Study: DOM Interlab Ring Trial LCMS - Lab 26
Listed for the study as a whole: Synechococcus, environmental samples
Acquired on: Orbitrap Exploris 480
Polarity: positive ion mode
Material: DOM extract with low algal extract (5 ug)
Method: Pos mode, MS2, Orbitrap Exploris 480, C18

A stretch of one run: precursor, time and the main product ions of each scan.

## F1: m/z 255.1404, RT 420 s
91.0324 [24]
177.1275 [10]
198.0809 [657]
199.0851 [1000]
202.0777 [101]
203.0830 [17]

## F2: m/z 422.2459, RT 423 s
107.0859 [24]
119.0858 [24]
121.0646 [26]
122.1051 [23]
123.0805 [36]
153.1765 [29]
188.0048 [26]
197.1315 [27]
201.0907 [24]
202.0777 [774]
203.0823 [166]
302.1456 [30]
330.1371 [38]
344.1562 [40]
345.1704 [29]
358.1713 [28]
358.2151 [26]
359.1483 [28]
362.1697 [56]
387.1794 [39]
390.1614 [54]
390.1917 [55]
390.2202 [61]
404.1401 [46]
404.1738 [43]
404.2106 [44]
405.1566 [56]
405.1923 [65]
422.2471 [1000]

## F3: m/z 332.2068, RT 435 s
70.0728 [40]
109.0646 [34]
113.0597 [39]
115.0390 [56]
149.0960 [38]
153.0911 [31]
187.1120 [57]
202.0777 [1000]
203.0810 [173]
205.1226 [112]
215.1069 [39]
233.1171 [308]
237.1482 [86]
240.1451 [32]
244.1060 [36]
247.1328 [120]
248.1327 [44]
251.1279 [133]
254.0889 [29]
255.1246 [33]
258.1215 [43]
265.1431 [369]
272.1368 [72]
272.1726 [59]
279.1586 [173]
283.1181 [63]
286.1524 [46]
297.1684 [40]
300.1247 [38]
314.1457 [74]
314.1812 [55]
315.1816 [38]
316.2220 [32]

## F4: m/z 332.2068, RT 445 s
57.0571 [23]
70.0651 [51]
86.9576 [23]
95.0855 [39]
97.0648 [34]
107.0856 [34]
109.0645 [26]
121.1014 [26]
163.1120 [29]
165.0904 [22]
202.0777 [1000]
203.0842 [174]
204.1101 [38]
205.1219 [43]
219.1373 [25]
233.1174 [72]
237.1126 [28]
244.1061 [33]
244.1415 [30]
254.1252 [38]
265.1437 [130]
272.0993 [26]
272.1349 [64]
272.1729 [53]
282.1566 [29]
286.1518 [41]
289.2160 [37]
296.2309 [45]
297.1687 [36]
300.1266 [30]
300.1676 [30]
314.1449 [38]
314.1779 [41]

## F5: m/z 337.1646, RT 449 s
107.0854 [39]
109.0643 [39]
121.1009 [40]
123.0802 [55]
171.1163 [46]
189.0905 [46]
199.1108 [54]
202.0777 [519]
203.0844 [98]
203.1060 [55]
207.1007 [36]
217.0852 [67]
217.1223 [81]
227.1061 [38]
231.1020 [77]
231.1385 [74]
235.1310 [46]
241.1215 [59]
245.0799 [38]
245.1173 [80]
249.1102 [46]
259.1324 [104]
259.1684 [44]
263.1270 [41]
273.1468 [52]
277.1058 [39]
277.1428 [139]
277.1791 [42]
287.1279 [75]
287.1625 [47]
291.1569 [81]
305.1001 [36]
305.1377 [131]
319.1531 [82]
319.1895 [71]
337.1613 [1000]

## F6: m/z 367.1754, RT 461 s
93.0699 [75]
95.0857 [60]
123.0806 [66]
145.1015 [60]
173.0961 [67]
187.1122 [61]
189.0905 [66]
202.0777 [1000]
203.0828 [160]
203.1066 [60]
211.1119 [61]
215.1069 [96]
217.1218 [61]
219.1020 [65]
219.1376 [74]
221.1160 [77]
229.1220 [108]
237.1102 [77]
243.1017 [79]
247.1330 [111]
257.1174 [85]
261.1118 [60]
265.1232 [82]
271.1335 [62]
275.0907 [70]
275.1271 [176]
289.1437 [125]
293.1377 [73]
303.1596 [67]
307.1342 [63]
307.1533 [137]
317.1382 [89]
321.1493 [62]
335.1491 [107]
349.2012 [69]
367.1728 [835]

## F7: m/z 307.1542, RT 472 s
93.0697 [48]
95.0855 [56]
119.0854 [52]
123.0803 [59]
133.1013 [55]
145.1010 [74]
159.0802 [72]
159.1168 [78]
173.0957 [67]
177.0906 [46]
187.0751 [57]
187.1116 [95]
191.1063 [54]
201.1271 [88]
202.0777 [918]
203.0826 [182]
205.1224 [63]
215.0698 [63]
215.1063 [99]
219.1382 [109]
229.1225 [126]
233.1170 [93]
233.1535 [63]
247.0962 [122]
247.1329 [234]
247.1688 [93]
257.1166 [56]
261.1482 [93]
261.1842 [71]
271.1679 [56]
275.0908 [53]
275.1273 [166]
275.1634 [125]
289.1427 [189]
289.1794 [113]
307.1519 [1000]

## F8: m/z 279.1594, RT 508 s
81.0703 [19]
95.0490 [31]
95.0854 [29]
107.0490 [29]
109.1011 [45]
111.0440 [41]
119.0859 [22]
121.0651 [19]
121.1010 [32]
123.0807 [21]
131.0858 [19]
135.0440 [44]
137.0599 [19]
145.1010 [27]
159.1166 [41]
163.0752 [29]
163.1116 [35]
167.0703 [27]
173.1326 [23]
177.1277 [25]
187.1118 [33]
201.1275 [41]
202.0777 [191]
203.0847 [41]
205.1222 [105]
219.1016 [27]
219.1377 [75]
229.1226 [38]
233.1533 [26]
237.1484 [82]
247.0974 [20]
247.1327 [754]
247.1664 [28]
261.1481 [57]
261.1849 [21]
279.1570 [1000]

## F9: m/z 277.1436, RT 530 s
81.0699 [47]
93.0697 [35]
95.0855 [38]
107.0855 [52]
109.1012 [40]
119.0857 [41]
121.1013 [48]
123.0804 [53]
133.1012 [48]
135.1169 [33]
137.0961 [44]
145.1014 [34]
147.1168 [49]
149.0235 [101]
159.1169 [46]
161.0963 [51]
171.1168 [46]
175.1120 [55]
189.0911 [32]
189.1275 [49]
199.1117 [63]
199.1482 [33]
202.0777 [477]
203.0822 [73]
203.1067 [396]
217.0862 [39]
217.1222 [130]
217.1587 [51]
227.1069 [43]
231.1379 [38]
231.1743 [52]
245.1172 [107]
245.1536 [35]
259.1325 [70]
259.1691 [65]
277.1416 [1000]

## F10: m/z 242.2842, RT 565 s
52.0811 [24]
57.0698 [34]
58.9243 [24]
71.0854 [33]
81.0700 [41]
94.8860 [28]
95.0854 [40]
109.1013 [32]
123.0802 [26]
126.0988 [27]
137.0960 [36]
152.8195 [25]
190.7755 [28]
202.0777 [1000]
203.0831 [186]
215.1430 [27]
223.7995 [27]
242.2840 [700]

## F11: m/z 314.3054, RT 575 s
69.0698 [32]
96.0888 [27]
97.1013 [31]
98.0700 [31]
109.1011 [53]
121.1013 [32]
202.0777 [1000]
203.0816 [149]
296.2588 [44]
301.9484 [26]
314.3051 [392]

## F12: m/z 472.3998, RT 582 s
55.9114 [29]
65.8897 [29]
80.1036 [31]
109.0653 [36]
123.0803 [44]
125.0961 [45]
135.0810 [41]
137.0973 [31]
201.1130 [33]
202.0777 [1000]
203.0854 [173]
229.1437 [84]
270.2524 [30]
270.2793 [141]
364.0985 [35]
410.2124 [33]
472.3988 [407]

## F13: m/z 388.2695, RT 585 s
109.1013 [39]
111.0803 [35]
120.9783 [36]
121.1012 [44]
123.0807 [42]
137.0960 [53]
141.0901 [36]
153.0662 [33]
153.1671 [35]
169.0856 [48]
171.1184 [32]
173.1321 [41]
182.9203 [30]
202.0777 [1000]
203.0847 [151]
217.8728 [30]
279.1952 [49]
289.1796 [67]
321.2059 [116]
357.2274 [79]

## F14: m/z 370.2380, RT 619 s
95.0856 [27]
97.1157 [23]
123.0806 [28]
202.0777 [824]
203.0836 [123]
311.2939 [31]
328.2279 [130]
352.2339 [31]
356.2233 [51]
370.2381 [1000]

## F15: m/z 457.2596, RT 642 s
83.0856 [44]
95.0856 [78]
107.0856 [40]
109.1012 [96]
119.0859 [34]
123.0417 [88]
123.0803 [47]
123.1168 [56]
137.0571 [29]
163.1480 [26]
202.0777 [1000]
203.0815 [162]
279.0305 [31]
333.1328 [29]
439.3191 [40]
457.2547 [548]

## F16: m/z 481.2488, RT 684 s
69.0700 [36]
95.0856 [38]
96.9277 [31]
97.1011 [38]
109.1013 [55]
123.0419 [52]
123.1165 [35]
151.1485 [33]
202.0777 [1000]
203.0808 [152]
221.7642 [28]
237.1103 [47]
327.0877 [31]
348.0692 [32]
373.0847 [31]
380.8535 [29]
384.0861 [28]
481.2429 [512]

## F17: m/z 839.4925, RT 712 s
89.0645 [12]
182.9347 [11]
202.0777 [416]
203.0826 [47]
218.8469 [11]
270.9861 [35]
282.9519 [11]
313.2729 [25]
314.2775 [18]
329.0276 [37]
339.2894 [12]
520.7297 [10]
552.9612 [11]
578.5211 [24]
583.2524 [277]
839.4921 [1000]

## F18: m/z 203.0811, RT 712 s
45.9695 [44]
47.9552 [40]
48.9488 [44]
55.9970 [43]
59.0021 [41]
59.9950 [52]
61.9185 [47]
80.9866 [45]
82.9915 [43]
107.0861 [42]
133.1010 [94]
145.1012 [54]
147.1170 [59]
147.8792 [60]
161.0962 [153]
161.1325 [109]
175.1116 [95]
181.8146 [55]
185.1328 [123]
203.0807 [1000]

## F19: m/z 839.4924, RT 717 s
133.9976 [9]
154.9056 [9]
161.9118 [9]
202.0777 [275]
203.0821 [41]
270.9859 [53]
288.9960 [12]
301.2116 [39]
323.7705 [10]
329.0277 [56]
481.0813 [11]
532.3698 [9]
537.6163 [9]
583.2524 [418]
583.3115 [16]
839.4919 [1000]

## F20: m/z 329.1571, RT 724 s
59.9826 [28]
80.0233 [31]
82.0682 [30]
97.0648 [57]
98.0145 [29]
110.0306 [28]
111.0805 [26]
113.0599 [34]
123.0418 [59]
137.0576 [104]
181.0843 [55]
183.0630 [92]
197.0783 [67]
202.0777 [1000]
203.0821 [152]
249.9411 [29]
255.1196 [140]
271.0434 [28]
329.1567 [675]

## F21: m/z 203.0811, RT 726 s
55.0780 [42]
119.0856 [73]
133.1013 [53]
147.1169 [68]
157.1012 [85]
161.0959 [94]
161.1322 [79]
162.0680 [41]
175.1118 [109]
185.1325 [155]
192.1621 [42]
203.0808 [1000]

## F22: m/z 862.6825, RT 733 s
144.8377 [16]
200.2374 [1000]
202.0777 [525]
203.0811 [105]

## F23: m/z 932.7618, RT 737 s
148.1929 [36]
193.8406 [36]
202.0777 [1000]
203.0812 [182]
270.3155 [875]
288.0414 [30]
328.1365 [43]
626.4404 [30]
670.5822 [38]
682.7866 [31]
901.9905 [39]

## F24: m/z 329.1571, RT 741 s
51.9844 [33]
76.1011 [36]
95.0858 [41]
97.0645 [36]
121.1012 [41]
123.0417 [86]
137.0575 [114]
138.0653 [38]
147.1175 [34]
177.1927 [33]
181.0835 [97]
183.0630 [139]
183.8940 [32]
195.8103 [35]
197.0788 [123]
202.0777 [1000]
203.0824 [126]
255.1203 [208]
256.9955 [34]
267.7973 [33]
302.7312 [34]
329.1564 [830]

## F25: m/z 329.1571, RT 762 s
80.0234 [38]
97.0648 [49]
111.0434 [32]
113.0596 [72]
123.0414 [131]
123.0802 [35]
137.0572 [169]
138.0653 [41]
181.0832 [59]
183.0628 [148]
186.8627 [38]
197.0781 [101]
202.0777 [1000]
203.0812 [142]
255.1196 [188]
277.8982 [30]
312.2768 [32]
329.1565 [1000]

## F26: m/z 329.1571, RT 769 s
80.0233 [32]
107.9296 [23]
109.0648 [34]
123.0417 [61]
137.0575 [149]
165.0528 [33]
181.0837 [75]
183.0629 [126]
197.0788 [73]
202.0777 [1000]
203.0807 [189]
214.2595 [32]
244.3067 [29]
255.1201 [173]
329.1566 [659]

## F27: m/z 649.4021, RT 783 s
97.0648 [34]
202.0777 [1000]
203.0808 [170]
233.7310 [27]
301.9514 [30]
331.1122 [27]
363.1729 [32]
369.0891 [117]
425.1509 [216]
436.3369 [27]
481.2133 [424]
537.2761 [589]
593.3379 [310]
600.9798 [28]
643.1390 [36]
649.4052 [114]

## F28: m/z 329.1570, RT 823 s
80.0235 [28]
81.9445 [25]
83.0856 [26]
88.9592 [23]
97.0647 [57]
99.0440 [30]
113.0600 [32]
123.0416 [86]
123.0805 [48]
125.0208 [25]
131.9956 [23]
137.0573 [116]
137.8831 [22]
138.0651 [33]
142.9084 [23]
179.0681 [21]
181.0832 [67]
183.0631 [145]
191.1205 [26]
193.1994 [24]
197.0777 [113]
202.0777 [1000]
203.0813 [115]
255.1204 [204]
259.0346 [25]
261.0706 [30]
268.2634 [34]
329.1568 [869]

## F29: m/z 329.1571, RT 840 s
80.0232 [38]
97.0648 [30]
99.0440 [27]
107.1164 [26]
123.0417 [111]
123.0806 [34]
125.0212 [30]
137.0575 [106]
137.0965 [31]
138.0653 [48]
167.0694 [26]
181.0831 [48]
183.0631 [134]
197.0789 [118]
202.0777 [1000]
203.0820 [121]
239.0894 [41]
253.7131 [30]
255.1201 [214]
329.1565 [745]

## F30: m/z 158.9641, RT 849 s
55.9384 [13]
64.9774 [847]
90.9766 [1000]
117.0701 [21]
119.0857 [15]
121.9662 [45]
131.0858 [51]
135.9818 [80]
144.0935 [26]
144.9821 [32]
158.9641 [222]

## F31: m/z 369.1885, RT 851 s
70.9890 [19]
90.9766 [1000]
96.9217 [23]
123.0419 [43]
181.0839 [73]
183.0619 [22]
202.0777 [716]
203.0701 [20]
203.0824 [89]
220.9345 [407]
226.1223 [20]
237.1092 [32]
239.0666 [21]
251.0436 [22]
252.8227 [29]
261.9611 [21]
279.1497 [22]
280.8520 [20]
281.1354 [20]
311.1820 [30]
317.8743 [57]
340.7975 [26]
366.0017 [20]
369.1887 [321]

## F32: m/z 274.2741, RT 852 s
57.0696 [24]
84.9597 [142]
111.0803 [64]
116.9354 [26]
139.9880 [49]
150.9224 [26]
165.2059 [25]
176.9005 [69]
194.9112 [142]
202.0777 [1000]
203.0824 [122]
206.9108 [46]
212.9214 [110]
217.9267 [74]
221.1175 [53]
222.8834 [35]
222.9037 [66]
222.9325 [32]
224.9211 [116]
232.8889 [30]
232.9236 [47]
239.1274 [73]
240.9163 [34]
242.9322 [34]
245.9525 [27]
247.9372 [46]
250.8782 [41]
250.9014 [139]
250.9277 [31]
250.9571 [53]
256.1582 [25]
257.1382 [48]
268.9114 [136]
274.2739 [848]

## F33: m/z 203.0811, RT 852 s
64.8891 [16]
72.9308 [14]
84.9594 [18]
111.9683 [228]
113.9632 [27]
114.9559 [16]
115.9789 [16]
129.0705 [14]
129.9788 [110]
130.0506 [16]
131.9738 [40]
133.9745 [166]
135.9898 [46]
145.1006 [16]
149.9842 [25]
151.9846 [59]
152.9949 [224]
154.9896 [16]
155.9746 [25]
156.9900 [55]
158.9847 [27]
159.0054 [20]
159.9685 [32]
161.0953 [22]
161.1318 [17]
162.0065 [17]
175.0007 [26]
175.1115 [20]
179.0177 [16]
179.9794 [61]
185.1315 [30]
192.9099 [25]
198.0168 [18]
200.9709 [24]
200.9950 [24]
203.0808 [1000]

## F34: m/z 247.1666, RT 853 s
124.0869 [298]
155.9752 [30]
177.1277 [27]
192.1800 [25]
202.0777 [1000]
203.0814 [172]
208.8836 [40]
223.9304 [67]
224.9270 [226]
226.8940 [75]
231.8992 [28]
247.1686 [70]

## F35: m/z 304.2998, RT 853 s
52.9626 [26]
84.9598 [65]
87.8867 [28]
105.1390 [24]
125.1181 [28]
173.8697 [33]
182.0402 [28]
191.8802 [62]
202.0777 [1000]
203.0848 [146]
208.8829 [96]
214.0918 [25]
226.8933 [140]
235.8702 [34]
249.9106 [41]
253.8806 [195]
256.8828 [30]
258.8799 [137]
276.8959 [156]
280.8674 [98]
280.8843 [34]
281.8742 [35]
281.8966 [44]
304.3004 [74]

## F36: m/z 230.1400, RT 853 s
53.0006 [23]
67.9461 [23]
110.0657 [25]
113.9633 [33]
121.9729 [50]
128.0822 [23]
195.1389 [36]
202.0777 [1000]
203.0811 [187]
230.1399 [322]

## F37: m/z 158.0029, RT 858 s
78.9970 [46]
97.0075 [113]
102.0912 [18]
106.9919 [342]
120.0235 [18]
125.0025 [1000]
130.0079 [88]
147.0233 [11]
148.0185 [261]
152.9975 [14]
158.0029 [135]

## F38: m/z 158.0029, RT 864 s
78.9970 [32]
97.0076 [104]
102.0913 [16]
106.9919 [315]
114.9715 [17]
120.0236 [15]
125.0025 [1000]
130.0079 [70]
148.0185 [185]
152.9973 [13]
158.0029 [108]

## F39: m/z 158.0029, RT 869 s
78.9970 [32]
97.0076 [118]
102.0914 [18]
106.9919 [308]
114.9715 [23]
120.0236 [16]
125.0025 [1000]
130.0080 [58]
148.0185 [156]
152.9976 [13]
158.0029 [109]

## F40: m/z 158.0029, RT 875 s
78.9970 [34]
97.0075 [108]
102.0913 [23]
106.9919 [331]
114.9717 [21]
120.0235 [10]
125.0025 [1000]
130.0079 [31]
148.0186 [138]
152.9977 [18]
158.0029 [112]
